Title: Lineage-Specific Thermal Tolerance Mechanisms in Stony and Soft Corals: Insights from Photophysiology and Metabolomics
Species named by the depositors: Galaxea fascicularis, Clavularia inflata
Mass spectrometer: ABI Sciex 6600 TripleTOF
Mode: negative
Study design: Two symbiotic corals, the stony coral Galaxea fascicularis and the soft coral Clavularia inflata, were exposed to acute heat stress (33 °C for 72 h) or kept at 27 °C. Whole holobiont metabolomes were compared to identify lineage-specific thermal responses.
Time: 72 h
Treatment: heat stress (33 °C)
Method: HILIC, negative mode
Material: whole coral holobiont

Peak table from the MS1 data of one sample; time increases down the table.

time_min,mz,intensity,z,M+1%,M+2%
6.84,97.959,5.9e3,-,-,-
6.84,178.949,5.6e3,1,13,14
6.84,136.938,3.7e3,-,-,-
6.84,232.874,3.7e3,-,-,-
6.84,176.916,3.3e3,-,-,-
6.84,96.659,3.1e3,-,-,-
6.84,152.916,2.5e3,-,-,-
6.84,195.926,1.9e3,-,-,-
6.86,156.926,4.2e3,-,-,-
6.87,176.932,4.2e3,-,-,-
6.88,252.913,1.5e4,-,-,-
6.88,606.069,1.1e4,1,20,-
6.88,356.886,2.7e3,-,-,-
6.88,495.082,2.6e3,-,-,-
6.88,278.909,2.5e3,-,-,-
6.88,218.943,2.4e3,-,-,-
6.88,372.067,1.7e3,-,-,-
6.89,358.835,5.1e3,-,-,-
6.89,296.920,2.3e3,-,-,-
6.89,363.114,2.0e3,-,-,-
6.89,275.107,1.9e3,-,-,-
6.89,487.187,1.8e3,-,-,-
6.90,260.871,3.2e4,-,-,-
6.90,478.787,3.0e4,-,-,-
6.90,316.867,1.9e4,-,-,-
6.90,342.863,1.6e4,1,6,8
6.90,420.840,1.4e4,-,-,-
6.90,500.767,1.0e4,-,-,-
6.90,158.925,8.1e3,-,-,-
6.90,320.880,5.3e3,-,-,-
6.90,276.840,5.1e3,-,-,-
6.90,238.137,4.7e3,-,-,-
6.90,294.847,4.4e3,-,-,-
6.90,78.959,4.2e3,-,-,-
6.90,740.660,3.7e3,-,-,-
6.90,278.869,3.5e3,-,-,-
6.90,762.642,3.1e3,-,-,-
6.90,220.880,3.1e3,-,-,-
6.90,718.689,2.5e3,-,-,-
6.90,282.854,2.1e3,-,-,-
